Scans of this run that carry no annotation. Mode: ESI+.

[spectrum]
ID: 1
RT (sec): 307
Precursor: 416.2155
# MZ  norm. int.
119.0856  100
120.0894  12
135.0799  17

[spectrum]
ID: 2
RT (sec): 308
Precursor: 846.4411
# MZ  norm. int.
119.0865  52
129.0566  7
135.0808  26
147.0650  11
281.1349  18
295.1191  8
369.2072  5
415.2116  100
416.2144  24
417.2143  5
432.2360  21
433.2439  5
437.1935  52
438.1935  7

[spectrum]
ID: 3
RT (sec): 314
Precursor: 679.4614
# MZ  norm. int.
109.1032  1
117.0701  2
117.0877  2
121.1000  3
129.0699  1
131.0904  2
133.0858  2
185.1312  1
199.1478  3
217.1548  1
223.1583  1
233.2326  2
257.1993  1
278.2046  1
316.8491  2
357.1460  3
371.1507  3
488.8085  2
557.2495  1
557.2949  4
559.2796  2
560.2890  3
563.2731  1
660.0387  1
676.5059  2
676.7272  2
677.3921  2
679.4609  100

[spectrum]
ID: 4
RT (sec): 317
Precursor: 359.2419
# MZ  norm. int.
97.9377  3
133.0654  4
154.8198  3
225.1820  11
237.1860  4
243.2095  4
255.2167  4
256.2221  3
290.7625  3
319.2295  13
326.9486  4
329.0509  3
341.2541  4
355.0118  3
357.1464  39
357.2458  6
359.2417  100

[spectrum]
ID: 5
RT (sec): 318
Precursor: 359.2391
# MZ  norm. int.
83.0874  14
95.0864  7
129.0732  7
140.8987  8
154.0918  8
179.1439  7
193.1144  8
197.1055  5
201.1651  9
222.1602  11
229.1957  9
301.1995  6
307.1696  7
318.2050  7
357.1458  36
357.2683  12
359.2430  100

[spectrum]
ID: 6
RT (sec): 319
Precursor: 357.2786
# MZ  norm. int.
105.0727  6
109.1009  8
118.9606  7
119.0864  29
134.1078  8
135.1176  9
145.1042  7
154.0942  8
161.1379  6
173.1343  7
177.1311  11
181.1239  6
182.1266  6
195.1369  7
221.1450  10
229.0914  10
229.1940  8
243.2105  7
247.1664  12
263.1917  7
275.1987  13
301.1525  7
314.1896  11
321.2589  10
332.1958  16
333.2044  14
340.2737  11
357.2753  100

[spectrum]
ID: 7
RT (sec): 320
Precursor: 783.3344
# MZ  norm. int.
118.0864  8
141.0649  8
144.0734  9
161.0612  8
167.0859  13
177.1183  14
178.1175  10
187.1480  8
199.1250  11
199.1575  9
223.1492  8
234.1349  8
238.1740  8
245.1953  9
262.1646  9
305.1250  11
371.1642  8
405.1532  9
424.2232  8
458.2613  8
483.2291  12
601.7377  8
663.2974  12
717.3272  9
723.3316  20
724.3250  9
735.3328  13
783.3434  100

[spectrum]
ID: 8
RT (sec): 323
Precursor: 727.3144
# MZ  norm. int.
91.0597  5
115.0783  4
133.0885  5
137.0952  7
145.1017  8
169.1203  5
175.1498  7
177.1088  6
211.1476  4
225.1667  14
283.2051  9
285.1887  23
286.1847  5
429.2178  4
487.2434  7
605.2955  12
606.2963  9
607.2755  22
608.2687  8
665.3152  15
666.3099  16
667.2962  37
668.3025  18
682.3789  5
682.6154  5
724.3245  7
725.3353  83
727.3212  100

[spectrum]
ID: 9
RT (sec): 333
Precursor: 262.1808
# MZ  norm. int.
96.0890  7
147.0589  5
158.0652  9
183.1005  6
187.9632  7
201.1170  5
224.2117  8
229.1501  21
230.1549  10
244.1699  69
245.1283  6
245.1733  22
246.1505  5
247.1840  12
262.1823  100

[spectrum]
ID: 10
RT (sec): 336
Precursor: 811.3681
# MZ  norm. int.
113.0616  6
123.0794  6
133.0929  10
147.1205  7
197.1344  9
201.1208  9
253.1548  6
253.2214  6
269.1255  7
431.2419  8
511.2560  16
571.2919  16
572.2880  9
631.3019  12
632.3225  7
652.4331  6
659.3972  6
691.3236  16
693.3017  7
732.3349  7
732.5410  10
751.3489  18
752.3473  12
753.3311  15
792.4443  6
807.8038  8
809.1654  10
811.3769  100

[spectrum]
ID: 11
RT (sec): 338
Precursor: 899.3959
# MZ  norm. int.
130.0688  6
131.0868  7
133.0920  6
195.1191  7
210.1157  6
277.1997  9
337.2198  7
397.2425  7
415.2493  10
537.2807  6
539.2576  7
657.3262  6
659.2983  9
717.3467  6
719.3267  10
779.3356  10
780.3345  6
820.5977  6
821.5966  6
837.3847  9
838.3945  7
839.3651  26
840.3664  10
841.3737  6
895.4808  10
896.3980  7
897.4120  55
899.3959  100

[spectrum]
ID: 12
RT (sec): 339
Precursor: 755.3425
# MZ  norm. int.
131.0843  11
133.0870  13
135.0459  6
147.8832  6
155.0988  6
173.1300  9
177.1101  9
210.1217  6
217.1207  6
232.1332  7
298.1704  6
313.2096  6
350.2288  6
371.1608  11
453.2594  7
515.2619  10
575.2853  11
579.3008  6
633.3253  15
635.3041  10
692.3322  6
693.3477  14
695.3251  12
696.3300  13
697.3264  7
701.5574  7
753.3679  67
755.3463  100

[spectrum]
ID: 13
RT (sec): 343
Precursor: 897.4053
# MZ  norm. int.
75.0457  5
89.0589  8
157.1033  7
193.0474  5
195.1161  8
215.1237  8
228.1498  5
337.2199  9
429.2659  5
457.2705  5
537.2821  8
597.3165  11
598.3110  7
638.3703  6
657.3123  6
661.3654  5
717.3524  7
721.3989  7
777.3669  12
778.3503  6
837.3849  16
838.3671  8
839.3704  6
839.4039  8
893.4340  5
895.0817  5
895.3754  8
897.4099  100

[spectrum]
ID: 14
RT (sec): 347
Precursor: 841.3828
# MZ  norm. int.
89.0586  10
117.0759  7
143.0868  7
145.1023  14
157.0975  6
172.1235  7
213.1653  8
339.2386  7
541.3010  11
565.3173  6
599.3232  10
601.2957  17
601.4348  6
661.3370  11
676.4160  7
719.3654  7
720.3578  9
721.3489  11
743.4122  6
779.3777  23
781.3708  16
782.3499  8
782.3943  10
836.4337  6
837.6013  17
838.5869  9
839.4081  73
841.3915  100

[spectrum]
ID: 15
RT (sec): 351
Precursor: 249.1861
# MZ  norm. int.
81.0723  6
95.0875  6
137.0583  15
192.0883  5
193.1221  31
195.0163  12
237.1712  5
249.1878  100

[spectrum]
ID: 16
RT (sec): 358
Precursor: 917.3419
# MZ  norm. int.
131.0749  4
133.0854  4
149.0246  19
193.0510  11
341.0670  5
385.0950  9
577.1328  100
578.1324  24
579.1355  8
857.4300  5
913.4437  4
913.5467  4

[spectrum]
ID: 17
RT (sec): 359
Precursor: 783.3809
# MZ  norm. int.
131.0866  6
145.1043  8
171.1133  6
197.1331  7
201.1658  6
221.1391  6
281.2412  6
421.2657  7
423.2362  6
482.2919  7
483.2711  16
541.3172  8
543.2952  16
601.3329  8
603.3152  14
604.3364  7
661.3598  10
662.3635  9
663.3339  21
679.3809  6
721.3732  19
722.3696  17
723.3514  27
724.3631  14
779.3699  6
780.3807  10
781.3964  74
783.3794  100

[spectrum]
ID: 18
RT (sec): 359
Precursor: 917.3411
# MZ  norm. int.
149.0247  11
193.0513  12
235.1527  4
385.0872  5
497.2978  5
577.1354  100
578.1345  18
579.1322  4
914.4454  6

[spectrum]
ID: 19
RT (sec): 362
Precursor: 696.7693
# MZ  norm. int.
89.0604  26
119.0873  9
121.0632  10
133.0871  34
143.0832  10
145.0970  9
159.1186  14
177.1159  21
247.2058  9
255.2109  14
291.2332  11
337.2155  10
397.2311  17
457.2603  14
515.2996  9
517.2734  19
518.2849  13
552.5465  10
575.3271  9
577.2951  37
578.3088  13
635.3367  14
637.3173  100
638.3250  27
639.3265  14
694.7665  17
695.1135  18
696.7607  33

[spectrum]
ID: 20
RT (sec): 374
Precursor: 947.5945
# MZ  norm. int.
89.0581  1
133.0877  4
134.0874  2
147.1174  1
161.1291  1
169.0989  1
171.1154  1
177.1114  2
185.1273  1
197.1392  1
221.1303  1
237.1633  1
255.1337  1
271.1538  1
291.2321  1
292.2420  1
405.2759  2
595.3331  2
611.3353  1
773.4129  1
825.4203  1
861.4787  4
862.4844  2
943.6437  7
944.6487  5
945.5715  2
945.6515  2
947.5916  100

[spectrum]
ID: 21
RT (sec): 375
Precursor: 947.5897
# MZ  norm. int.
87.0426  1
89.0609  4
133.0854  4
153.8020  1
159.1177  1
165.0950  1
177.1105  1
195.1193  1
214.1146  1
215.1773  1
227.1268  1
247.2073  2
256.1518  1
292.2384  2
301.1664  1
507.2785  2
699.3804  1
825.4225  1
833.4160  1
862.4711  2
863.4977  1
886.4628  1
893.4526  2
943.6449  9
944.6357  4
944.7098  1
945.5779  2
947.5915  100

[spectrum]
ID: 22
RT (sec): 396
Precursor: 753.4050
# MZ  norm. int.
89.0606  6
133.0824  7
133.1039  4
135.1170  4
177.1198  3
242.0982  3
420.6750  3
453.2967  6
513.3173  10
563.3116  3
571.3622  4
572.3672  3
573.3490  8
574.3406  3
607.3795  3
631.3915  3
632.3845  3
633.3594  11
691.4022  6
693.3786  17
694.3881  9
749.4052  6
750.4146  6
750.5121  3
751.3410  3
751.4195  38
751.5184  19
753.4036  100

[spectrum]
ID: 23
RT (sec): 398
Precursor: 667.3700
# MZ  norm. int.
89.0580  2
145.1040  2
177.1152  5
203.1749  3
247.2128  3
325.1971  2
425.3024  4
427.2800  4
487.3040  15
488.3001  3
545.3320  2
546.3499  2
547.3243  10
548.3333  9
549.3334  3
605.3697  9
607.3448  20
608.3541  12
609.3539  3
636.4161  2
663.4399  2
663.4667  3
664.3896  3
664.4728  7
664.5328  3
665.3876  23
665.7257  2
667.3655  100

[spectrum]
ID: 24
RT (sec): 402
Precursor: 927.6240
# MZ  norm. int.
89.0611  2
133.0875  3
177.1108  2
189.1617  2
291.2389  2
565.3465  3
566.3550  2
625.3648  3
685.3958  3
685.4343  2
686.4038  2
743.4348  2
745.4141  5
803.4514  2
805.4308  4
863.4711  3
865.4468  5
866.4536  2
923.5018  7
923.6719  8
924.5015  6
924.6635  3
925.4771  40
925.6829  2
927.6231  100

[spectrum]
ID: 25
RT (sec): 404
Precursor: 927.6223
# MZ  norm. int.
89.0608  4
133.0854  2
133.1017  2
175.1485  2
225.1627  2
339.2821  2
505.3264  2
565.3469  3
566.3481  3
624.3902  2
625.3731  5
626.3729  2
685.3940  2
686.3918  5
745.4058  3
805.4332  4
807.4380  1
865.4568  5
866.4622  4
923.5013  5
923.6696  9
924.5087  10
924.6619  3
925.4776  36
927.6223  100

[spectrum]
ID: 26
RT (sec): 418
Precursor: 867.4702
# MZ  norm. int.
133.0867  10
171.1200  5
185.1313  5
237.0747  5
283.2699  7
353.2980  5
447.3203  4
507.3542  10
567.3559  9
568.3827  7
627.3819  8
628.3962  6
685.3907  5
685.4261  6
687.3984  6
688.4191  7
689.4312  6
747.4232  16
748.4459  6
805.4665  8
806.4952  4
807.4501  23
808.4564  13
809.4767  4
863.4479  5
864.4766  8
865.4951  31
867.4714  100

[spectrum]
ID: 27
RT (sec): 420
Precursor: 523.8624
# MZ  norm. int.
89.0606  100
124.0820  27
133.0873  65
164.1030  13
166.0903  25
177.1125  74
188.1057  26
192.0635  14
197.2271  17
210.1201  21
221.1369  41
232.1298  19
254.1452  35
285.2782  15
286.2171  13
307.2534  14
308.2312  19
349.1850  17
377.2113  22
403.2863  31
404.2903  17
417.2451  52
417.7481  14
463.3071  16
515.3487  30
515.8591  47
516.3510  22
523.8664  44

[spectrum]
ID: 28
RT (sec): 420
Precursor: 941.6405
# MZ  norm. int.
89.0602  2
121.1032  1
131.0838  2
133.0828  2
134.0880  1
171.1183  2
177.1140  2
185.1336  1
210.1226  2
271.1518  2
324.9677  1
577.3483  2
579.3636  3
637.3734  2
757.3955  2
817.4380  2
877.4617  2
879.5034  2
883.5078  2
937.4706  7
937.5938  2
937.6821  10
938.4880  8
938.6330  2
938.6919  4
939.5099  9
939.7059  2
941.6367  100

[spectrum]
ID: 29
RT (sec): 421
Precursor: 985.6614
# MZ  norm. int.
133.0850  5
163.1100  2
173.1343  2
175.1467  3
177.1125  2
183.1182  2
307.2723  2
308.3066  2
311.2849  2
389.3163  2
507.3838  2
510.3704  2
623.3888  2
629.3948  2
630.4114  2
687.4232  2
863.4822  3
869.4887  2
923.4974  3
924.4921  2
929.5121  4
930.5383  2
981.5409  5
981.7059  10
982.4893  4
982.7193  3
983.5248  12
985.6648  100

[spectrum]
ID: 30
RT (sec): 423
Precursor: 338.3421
# MZ  norm. int.
85.1006  6
86.0612  14
97.1002  5
109.1007  6
114.0940  5
128.1063  7
135.1267  7
139.1123  8
153.1271  7
156.1371  5
163.1505  6
170.1517  6
210.1893  6
254.2485  4
268.2681  6
279.2686  6
296.3297  6
303.3141  6
304.3020  5
319.2534  8
321.3100  5
322.3369  8
338.3441  100

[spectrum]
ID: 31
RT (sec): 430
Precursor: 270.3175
# MZ  norm. int.
107.0834  13
116.1005  8
151.0755  5
156.0093  7
228.2291  32
229.2353  6
270.3164  100

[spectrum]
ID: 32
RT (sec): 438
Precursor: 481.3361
# MZ  norm. int.
81.0622  5
87.0457  11
89.0602  31
109.1003  4
133.0867  26
155.1019  5
177.1125  8
221.1388  7
232.1298  4
271.2099  5
283.2640  100
284.2672  30
285.2746  7
326.2894  4
353.2127  7
371.2083  4
466.5136  4
478.2970  8

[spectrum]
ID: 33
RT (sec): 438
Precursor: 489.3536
# MZ  norm. int.
85.1014  5
89.0609  69
117.0930  5
124.0808  11
133.0869  54
155.0998  11
166.0941  5
168.1065  6
175.1462  5
177.1117  33
186.1156  8
188.0988  7
215.0859  5
221.1392  10
232.1230  6
276.1495  5
283.2630  100
284.2671  24
318.1972  7
337.2523  6
351.7003  6
404.9814  6
478.3401  13
479.3265  5
481.2628  7
486.8319  13
487.3259  10
487.3760  6

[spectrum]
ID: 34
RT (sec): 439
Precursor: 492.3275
# MZ  norm. int.
89.0588  28
102.0710  5
115.0761  5
124.0865  6
133.0845  34
135.0938  5
135.1253  5
155.0991  17
177.1136  17
181.0989  4
186.0709  5
195.1230  5
199.1166  6
219.2055  4
243.1526  5
265.1737  5
266.1869  4
283.1786  9
283.2632  70
284.2702  17
297.2473  4
298.2669  4
301.1817  4
385.2473  6
421.2488  5
489.3224  100
489.8268  44
490.3278  45

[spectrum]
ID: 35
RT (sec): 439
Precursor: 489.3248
# MZ  norm. int.
80.0536  3
85.1010  6
89.0627  4
97.1023  3
103.0775  3
111.0727  3
133.0842  8
144.0796  3
151.0966  3
155.0986  6
166.0909  9
177.1154  5
188.1052  9
200.0145  3
221.1363  8
224.1537  3
232.1309  5
269.7918  3
283.2646  6
284.2646  3
351.1612  3
362.7343  3
373.2153  8
470.3493  3
476.6976  3
478.3290  3
487.3496  4
489.3232  100

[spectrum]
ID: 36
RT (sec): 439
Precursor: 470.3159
# MZ  norm. int.
87.0481  12
89.0612  60
97.0910  7
99.1201  7
111.0731  10
124.0832  19
133.0841  38
137.1373  9
142.1677  9
144.0752  8
146.0937  11
155.1001  44
166.0921  9
168.1140  11
177.1122  38
196.9224  8
199.1277  18
200.1398  8
221.1341  8
268.1584  9
283.2628  100
284.2688  17
304.7567  10
333.1901  10
459.2745  18
467.3106  88
467.8171  60
468.3152  16

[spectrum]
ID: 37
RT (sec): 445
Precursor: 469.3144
# MZ  norm. int.
89.0596  5
111.9926  4
118.0616  4
135.1190  6
147.0984  9
176.1599  6
183.0615  4
194.9397  6
219.2122  10
249.1277  7
251.8179  8
309.2487  8
309.2824  4
357.1555  6
383.2031  8
386.6823  10
420.2265  10
421.8377  8
425.3230  5
432.4116  7
449.3239  5
451.3100  6
466.3801  9
466.5172  4
467.2989  9
467.3972  4
467.5212  15
469.3131  100

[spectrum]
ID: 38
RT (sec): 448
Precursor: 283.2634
# MZ  norm. int.
139.1080  1
145.1022  2
192.1908  2
220.1141  3
228.2305  2
242.2496  4
252.1285  3
259.9015  1
283.2649  100

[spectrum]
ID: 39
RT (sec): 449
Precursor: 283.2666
# MZ  norm. int.
85.1038  2
101.0572  2
133.0727  2
134.1005  5
137.1288  2
139.1142  1
152.9654  1
177.1183  2
190.8775  2
192.0775  2
203.1758  2
208.8863  2
242.2814  1
251.1679  2
259.8996  2
265.2549  2
281.2858  3
283.2642  100

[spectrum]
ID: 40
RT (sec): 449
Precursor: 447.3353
# MZ  norm. int.
85.0591  7
98.9846  9
109.1042  7
111.1187  6
133.0893  5
141.1588  6
175.1370  4
183.1738  30
209.1004  9
239.1461  4
281.1514  11
282.8096  5
283.2643  100
284.2650  19
285.2842  5
399.2073  6
445.3074  8

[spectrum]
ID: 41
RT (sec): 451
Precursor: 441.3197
# MZ  norm. int.
121.1048  5
123.1211  4
135.1171  2
144.0770  2
149.1328  2
199.8290  2
201.1734  2
257.0260  2
261.2557  2
294.3102  1
301.2844  2
322.3040  1
327.1187  2
350.3487  2
353.2302  2
365.2869  1
381.2902  1
401.3292  2
419.2104  2
441.3175  100

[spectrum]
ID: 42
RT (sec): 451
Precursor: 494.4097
# MZ  norm. int.
283.1748  6
283.2644  100
284.2657  20
477.3799  10

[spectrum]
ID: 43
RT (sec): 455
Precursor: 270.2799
# MZ  norm. int.
107.0840  1
142.8768  1
144.1409  1
224.9544  3
270.2808  100

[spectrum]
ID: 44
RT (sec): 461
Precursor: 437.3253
# MZ  norm. int.
93.0675  4
95.0822  6
98.9845  65
100.9872  5
109.1065  3
121.1024  10
127.1143  4
148.0862  3
267.1704  6
268.1748  4
379.9537  4
383.7990  3
415.2029  3
422.2369  3
435.2980  4
437.3229  100

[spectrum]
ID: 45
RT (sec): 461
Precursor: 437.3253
# MZ  norm. int.
98.1046  4
98.9846  100
116.9944  15
175.0813  5
187.9832  5
267.1742  11
435.3128  4
437.3239  61

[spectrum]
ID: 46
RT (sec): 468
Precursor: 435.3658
# MZ  norm. int.
80.9725  8
85.1019  12
98.9845  100
116.9953  13
124.1236  6
147.0998  5
163.1032  8
209.1021  5
219.9801  8
237.2554  5
267.1736  5
338.8443  5
377.2765  5
433.3007  9

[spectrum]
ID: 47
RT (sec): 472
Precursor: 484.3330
# MZ  norm. int.
81.0300  5
81.0704  9
83.0813  5
96.0908  6
109.1066  7
115.1141  14
119.0884  6
121.1037  5
133.0840  10
166.0898  6
173.1534  15
175.1354  16
177.1129  7
188.1007  11
254.1523  7
261.2059  8
267.2693  26
289.1597  5
299.2195  5
311.2960  100
312.2969  39
313.2891  6
338.3522  5
341.2475  6
371.2426  10
377.2247  5
463.2415  5
481.3594  6

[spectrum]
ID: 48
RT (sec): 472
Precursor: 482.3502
# MZ  norm. int.
85.0943  6
89.0611  13
95.0872  5
106.8598  6
115.1083  7
117.0857  6
133.0906  8
144.0778  7
173.1549  11
177.1119  12
189.1113  7
211.1067  6
227.1989  6
233.1707  6
238.2168  6
239.1485  8
240.1497  6
310.7242  7
311.2954  100
312.3045  15
321.7330  6
337.1258  9
401.1801  8
447.3324  6
464.1661  6
480.2839  12
480.3474  7
480.5552  9

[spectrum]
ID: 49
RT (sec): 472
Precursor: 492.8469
# MZ  norm. int.
89.0584  15
105.0696  5
109.1017  7
132.9872  4
133.0841  25
161.9382  4
177.1136  13
177.1678  4
221.1309  4
235.2001  4
283.2288  5
293.0417  4
311.1892  5
311.2369  7
311.2976  100
312.2993  20
329.3185  6
362.2223  5
371.2269  7
423.0772  6
433.3295  9
434.3270  6
445.3662  7
475.3574  5
490.3529  7
490.4088  5
490.4427  9
491.3017  4

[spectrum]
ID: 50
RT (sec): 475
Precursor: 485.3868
# MZ  norm. int.
95.0836  23
119.9128  17
144.0773  21
153.1687  21
162.9082  26
185.1315  27
229.2461  31
231.1887  20
245.1705  21
289.2423  14
296.0898  18
311.2987  31
333.1907  20
338.3504  23
349.2580  14
362.2293  23
377.3138  19
467.4826  31
468.2437  15
478.8151  18
480.8484  17
482.3659  23
483.3280  100

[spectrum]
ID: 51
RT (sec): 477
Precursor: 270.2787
# MZ  norm. int.
81.0701  5
157.9767  7
158.1552  5
180.1278  6
267.8129  4
268.2676  5
268.3030  5
270.2811  100

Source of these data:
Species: Homo sapiens
Mass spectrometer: maXis impact HD
Run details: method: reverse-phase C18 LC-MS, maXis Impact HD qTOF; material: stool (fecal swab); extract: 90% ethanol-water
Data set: American Gut Phase 1 - Metabolomics
MassIVE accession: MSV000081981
